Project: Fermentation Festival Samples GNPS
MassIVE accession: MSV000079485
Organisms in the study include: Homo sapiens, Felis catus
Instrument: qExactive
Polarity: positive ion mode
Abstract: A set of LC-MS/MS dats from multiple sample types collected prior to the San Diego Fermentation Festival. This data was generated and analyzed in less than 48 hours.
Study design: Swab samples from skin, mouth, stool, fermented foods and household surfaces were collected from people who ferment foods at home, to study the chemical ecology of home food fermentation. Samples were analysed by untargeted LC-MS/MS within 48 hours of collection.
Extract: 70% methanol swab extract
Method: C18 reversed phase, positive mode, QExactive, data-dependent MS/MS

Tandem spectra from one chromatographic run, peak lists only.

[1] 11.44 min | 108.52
108.056 75
108.081 100

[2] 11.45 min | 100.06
100.040 5
100.051 20
100.076 100
100.112 10

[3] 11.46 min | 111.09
102.956 2
106.015 2
111.092 100

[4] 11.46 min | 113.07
102.955 6
113.071 100

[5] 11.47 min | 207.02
115.964 100
116.972 6
133.975 18
165.991 7
184.001 11
192.146 7

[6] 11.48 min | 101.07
101.035 51
101.071 100
101.108 19

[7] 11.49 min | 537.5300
281.295 22
282.279 100
299.305 15

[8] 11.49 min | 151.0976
107.086 5
109.076 9
110.072 52
111.079 68
124.087 13
134.071 11
151.098 100

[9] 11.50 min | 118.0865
100.112 65
118.086 100

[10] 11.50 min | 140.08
116.972 100
122.071 19
123.092 4
140.082 31

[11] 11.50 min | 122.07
103.955 1
105.045 3
107.048 1
107.073 2
122.071 100

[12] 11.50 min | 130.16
112.967 27
113.964 10
130.159 100

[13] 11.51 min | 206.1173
107.061 3
123.044 13
124.087 4
147.080 1
148.087 5
149.060 10
161.096 4
164.070 1
164.107 2
165.091 7
165.113 5
174.067 1
189.090 15
206.117 100

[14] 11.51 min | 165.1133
107.061 22
123.092 3
124.087 39
148.087 52
165.113 100

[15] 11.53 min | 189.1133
107.061 47
148.087 63
172.087 3
189.113 100

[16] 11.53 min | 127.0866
109.076 34
109.101 4
110.060 9
116.972 3
120.962 2
127.087 100

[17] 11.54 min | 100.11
100.051 3
100.076 84
100.112 100
100.510 2

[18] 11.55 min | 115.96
115.964 100
116.071 20
116.082 14
116.107 20
116.143 37

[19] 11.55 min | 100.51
100.051 3
100.076 100
100.112 57
100.957 50

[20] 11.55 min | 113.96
100.006 65
108.958 12
113.964 100

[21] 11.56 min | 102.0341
100.006 100

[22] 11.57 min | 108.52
108.081 100

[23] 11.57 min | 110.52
102.957 100

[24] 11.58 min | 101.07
100.957 7
101.071 100

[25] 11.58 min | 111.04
102.957 100

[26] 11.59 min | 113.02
102.955 100

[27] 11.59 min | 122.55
100.025 100
118.035 20

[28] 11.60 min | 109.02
109.065 16
109.076 100
109.101 46

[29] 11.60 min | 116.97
100.076 5
100.112 21
111.956 6
113.964 100
116.972 72

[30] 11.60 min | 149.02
105.034 16
107.906 1
107.951 3
111.044 2
113.964 3
121.029 18
121.039 3
121.101 1
121.966 5
125.961 3
130.967 7
131.049 2
132.964 2
141.970 3
149.023 100

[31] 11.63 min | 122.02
104.009 6
116.966 42
122.019 100

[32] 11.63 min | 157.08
113.964 5
115.964 100
126.955 24
133.950 12
133.967 6
133.975 15
144.966 7
151.960 6
157.084 28

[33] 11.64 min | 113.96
113.964 100
114.092 88

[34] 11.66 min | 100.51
100.025 1
100.076 100
100.112 5
100.957 4
100.989 1

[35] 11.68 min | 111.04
106.016 100

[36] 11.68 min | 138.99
113.964 28
115.970 100
116.972 28
121.029 10
121.039 5
131.974 6

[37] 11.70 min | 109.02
109.065 63
109.076 46
109.101 100

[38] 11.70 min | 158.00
106.992 77
111.969 10
125.003 100
158.003 4

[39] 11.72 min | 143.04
101.071 5
101.951 5
102.013 13
113.964 13
114.966 26
117.966 6
119.962 6
120.024 100
132.977 5

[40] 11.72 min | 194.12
118.955 10
135.044 19
141.970 60
142.978 35
147.957 10
152.962 8
156.957 12
170.914 4
170.973 100
188.924 11
194.117 52
